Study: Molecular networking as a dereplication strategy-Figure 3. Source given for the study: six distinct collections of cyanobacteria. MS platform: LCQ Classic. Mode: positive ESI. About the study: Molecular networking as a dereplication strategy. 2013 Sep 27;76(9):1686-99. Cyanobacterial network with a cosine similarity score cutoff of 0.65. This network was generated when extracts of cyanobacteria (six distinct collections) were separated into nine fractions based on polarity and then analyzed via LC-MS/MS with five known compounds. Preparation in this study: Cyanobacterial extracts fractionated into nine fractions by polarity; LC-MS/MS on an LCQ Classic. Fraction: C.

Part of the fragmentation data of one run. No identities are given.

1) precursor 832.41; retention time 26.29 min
288.55   274; 424.53   279; 492.61   394; 548.52   77; 560.50   730; 628.26   331; 628.87   52; 651.41   110; 687.95   31; 695.75   31; 696.44   999; 764.24   299; 765.10   63; 770.88   49; 782.17   108; 815.05   67; 832.35   173

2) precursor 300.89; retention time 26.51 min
170.88   100; 202.67   299; 232.94   364; 244.81   999; 268.68   105; 282.94   79; 286.72   265; 300.82   174

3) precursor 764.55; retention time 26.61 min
270.92   39; 288.70   226; 356.83   72; 424.48   224; 492.56   409; 560.49   283; 588.18   73; 628.45   999; 679.33   157; 695.83   321; 696.50   635; 712.56   111; 764.68   109

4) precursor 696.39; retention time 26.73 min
288.61   82; 356.76   95; 417.87   69; 421.09   179; 422.85   173; 424.41   999; 492.33   316; 535.95   64; 560.56   181; 611.90   54; 616.33   54; 627.68   90; 696.51   245

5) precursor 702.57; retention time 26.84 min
362.65   165; 418.92   51; 430.52   779; 476.25   54; 498.41   182; 566.41   999; 651.01   68; 655.74   40; 669.76   36; 687.49   69; 698.24   216; 702.25   482; 702.94   326

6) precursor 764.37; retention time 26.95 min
288.66   66; 356.57   111; 362.22   60; 424.51   325; 492.56   999; 551.32   271; 560.51   514; 603.53   56; 616.58   129; 625.24   35; 628.43   497; 643.52   138; 696.42   100; 764.35   748

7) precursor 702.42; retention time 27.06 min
424.14   140; 430.58   999; 486.41   63; 498.49   191; 546.16   109; 548.08   60; 565.93   139; 566.62   285; 581.55   107; 607.23   289; 634.32   164; 666.27   96; 670.32   108; 673.57   55; 702.51   947

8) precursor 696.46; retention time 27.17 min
288.53   248; 355.85   60; 356.56   33; 424.48   936; 492.27   876; 501.65   60; 560.36   697; 600.06   40; 614.29   49; 627.67   81; 628.61   234; 678.24   120; 696.48   999

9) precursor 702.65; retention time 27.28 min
226.52   107; 362.53   304; 390.18   28; 419.02   105; 430.47   860; 498.44   436; 506.40   118; 508.64   36; 565.92   86; 566.64   513; 597.89   68; 646.71   96; 668.01   117; 686.88   35; 702.40   999

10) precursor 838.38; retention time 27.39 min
362.39   136; 430.48   999; 498.50   152; 509.29   87; 553.19   36; 555.45   41; 566.49   999; 583.38   45; 626.92   77; 634.47   531; 646.91   158; 666.87   173; 702.33   538; 732.17   32; 760.01   97; 769.61   591; 770.47   381; 791.70   225; 802.86   74; 814.30   240; 838.76   215

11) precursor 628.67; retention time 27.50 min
288.66   504; 356.67   423; 386.93   65; 415.86   104; 424.49   999; 472.78   348; 475.99   88; 492.48   962; 560.13   555; 562.85   97; 582.17   38; 583.93   156; 592.60   173

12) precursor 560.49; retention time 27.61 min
288.59   188; 356.77   42; 366.23   39; 418.99   76; 424.54   999; 492.60   319; 538.83   46; 541.22   53

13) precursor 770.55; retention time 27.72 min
227.04   46; 362.34   48; 380.78   35; 430.43   201; 456.09   29; 486.55   25; 498.58   303; 541.23   37; 565.41   48; 566.44   472; 630.79   92; 634.37   321; 665.19   58; 702.42   470; 707.26   18; 737.05   46; 737.81   168; 738.45   55; 739.39   299; 743.02   21; 770.38   999

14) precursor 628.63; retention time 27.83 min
356.76   101; 424.27   273; 424.91   156; 492.52   218; 560.40   102; 567.81   60; 570.16   18; 584.18   23; 586.23   56; 596.25   208; 628.34   999

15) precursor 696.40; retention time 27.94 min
288.50   144; 424.56   649; 534.08   511; 553.02   110; 560.42   642; 575.14   69; 603.13   120; 627.82   417; 631.85   73; 677.97   70; 679.40   74; 696.38   999

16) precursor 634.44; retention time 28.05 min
340.70   120; 360.90   639; 523.53   461; 573.33   785; 599.23   412; 613.25   999; 616.10   55; 621.24   390

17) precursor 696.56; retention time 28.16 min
288.78   119; 356.69   306; 424.50   999; 449.10   80; 492.59   727; 560.51   594; 565.47   58; 627.89   193; 628.52   115; 631.50   110; 647.54   49; 678.00   52; 682.28   155; 696.29   327

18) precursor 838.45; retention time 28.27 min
362.20   38; 418.28   104; 429.94   179; 430.64   412; 498.61   181; 566.47   999; 634.48   538; 659.22   34; 702.30   374; 721.11   39; 770.38   437; 818.64   265; 821.42   126; 838.26   253

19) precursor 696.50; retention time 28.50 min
288.51   93; 310.93   160; 424.43   999; 492.71   640; 499.08   117; 560.48   915; 592.11   102; 617.01   124; 627.59   72; 650.97   255; 658.27   255; 663.99   131

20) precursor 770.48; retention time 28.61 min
226.43   169; 306.18   69; 362.49   694; 430.34   977; 488.65   183; 497.79   174; 498.53   999; 504.80   55; 556.90   44; 565.73   476; 566.51   746; 572.29   145; 580.05   455; 633.65   209; 634.44   888; 658.79   147; 683.23   55; 702.56   425; 710.14   62; 742.02   124; 748.04   281; 770.48   887

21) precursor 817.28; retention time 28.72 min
325.15   241; 364.37   31; 378.20   12; 407.00   344; 433.09   48; 491.84   20; 493.00   48; 748.73   14; 770.94   12; 817.26   999

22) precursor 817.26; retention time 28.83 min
325.15   313; 326.10   18; 406.98   413; 408.06   15; 432.94   41; 492.15   33; 493.04   42; 817.24   999

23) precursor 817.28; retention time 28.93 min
269.23   13; 308.86   8; 325.07   175; 326.26   71; 407.01   229; 408.10   15; 433.04   63; 451.22   16; 491.93   163; 492.96   41; 612.65   15; 630.60   12; 695.26   10; 746.86   12; 757.36   31; 817.23   999

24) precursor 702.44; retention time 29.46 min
316.95   124; 362.42   397; 430.61   745; 498.25   542; 565.20   428; 566.02   445; 566.62   386; 583.51   375; 634.18   683; 655.82   240; 665.24   88; 670.22   161; 674.29   245; 702.49   999

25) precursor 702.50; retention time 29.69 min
226.78   38; 266.46   65; 362.47   205; 430.53   999; 498.43   191; 566.56   693; 575.39   42; 629.09   87; 633.89   64; 634.55   86; 641.38   39; 687.28   67; 702.79   937

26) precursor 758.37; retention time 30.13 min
671.36   885; 684.40   36; 699.24   70; 758.40   999

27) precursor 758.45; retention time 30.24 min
671.36   669; 684.37   34; 699.43   75; 758.45   999

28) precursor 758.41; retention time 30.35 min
298.58   25; 478.26   33; 502.93   25; 671.33   652; 684.38   45; 699.33   64; 758.40   999

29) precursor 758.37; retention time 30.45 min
298.63   56; 358.54   22; 428.70   20; 478.00   37; 655.16   23; 671.32   634; 684.27   39; 699.25   93; 739.95   22; 758.43   999

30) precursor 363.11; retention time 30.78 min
217.02   35; 226.71   157; 302.93   999; 362.97   623

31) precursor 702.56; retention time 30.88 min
226.68   57; 362.59   286; 427.94   64; 430.62   846; 498.53   172; 557.75   116; 566.54   999; 569.89   32; 634.28   207; 683.80   47; 685.46   57; 702.63   604

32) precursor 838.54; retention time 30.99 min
235.84   63; 294.51   42; 362.62   93; 423.04   38; 430.48   418; 498.46   89; 565.65   42; 566.55   623; 583.10   39; 634.41   519; 702.38   999; 704.24   31; 770.37   201; 803.16   61; 809.43   101; 816.33   56; 833.84   32; 838.62   972

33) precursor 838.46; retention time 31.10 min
362.30   164; 398.01   42; 430.62   707; 498.64   435; 566.46   753; 634.48   748; 692.90   46; 702.39   589; 770.38   359; 776.09   77; 782.22   27; 787.91   35; 801.38   69; 802.43   41; 807.24   44; 822.09   57; 823.29   88; 833.23   113; 838.70   999

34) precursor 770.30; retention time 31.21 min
226.78   319; 249.08   55; 285.14   154; 290.87   133; 296.56   117; 298.45   303; 358.22   180; 372.55   98; 430.76   79; 498.65   500; 502.27   284; 528.34   462; 529.90   432; 538.05   64; 566.40   387; 631.28   60; 634.13   999; 634.81   259; 651.91   384; 675.62   225; 701.85   352; 702.56   58; 703.77   33; 706.66   66; 721.00   164; 726.26   39; 732.33   85; 737.35   429; 749.66   310

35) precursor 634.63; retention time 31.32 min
226.75   34; 294.63   109; 362.52   391; 378.88   35; 430.44   214; 498.42   922; 529.09   103; 548.06   316; 560.24   97; 566.52   60; 591.63   379; 600.96   51; 614.68   42; 616.04   39; 626.39   128; 634.64   999

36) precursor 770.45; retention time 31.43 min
226.50   26; 264.74   46; 298.48   57; 311.57   50; 362.45   131; 366.20   17; 372.00   34; 430.57   271; 435.58   31; 496.39   74; 498.53   312; 555.85   45; 566.51   324; 621.55   40; 634.56   264; 663.57   65; 702.53   102; 714.30   20; 718.78   155; 733.47   11; 737.90   32; 751.58   60; 770.70   999

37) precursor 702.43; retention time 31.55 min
362.62   316; 430.58   602; 498.50   159; 553.71   38; 566.46   221; 634.52   305; 644.04   141; 660.59   19; 672.40   129; 678.67   148; 679.27   75; 700.80   78; 702.34   999

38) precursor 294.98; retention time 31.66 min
198.94   34; 206.72   147; 212.87   42; 226.75   80; 230.98   427; 248.93   999; 277.11   31

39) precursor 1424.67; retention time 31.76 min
414.79   67; 428.53   222; 460.56   31; 502.55   94; 576.05   30; 647.20   42; 838.81   12; 845.98   87; 857.19   75; 858.31   13; 943.82   26; 1075.49   104; 1090.98   116; 1114.26   53; 1116.57   59; 1141.24   27; 1145.39   14; 1157.28   42; 1167.44   30; 1219.44   124; 1220.08   15; 1220.74   23; 1243.18   40; 1252.49   63; 1281.01   41; 1320.83   114; 1336.75   79; 1355.16   60; 1380.73   60; 1391.50   40; 1392.54   65; 1406.46   114; 1424.53   999

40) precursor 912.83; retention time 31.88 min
436.91   103; 566.54   58; 572.77   257; 585.78   39; 634.87   33; 640.74   999; 708.79   305; 775.78   38; 776.69   714; 844.62   471
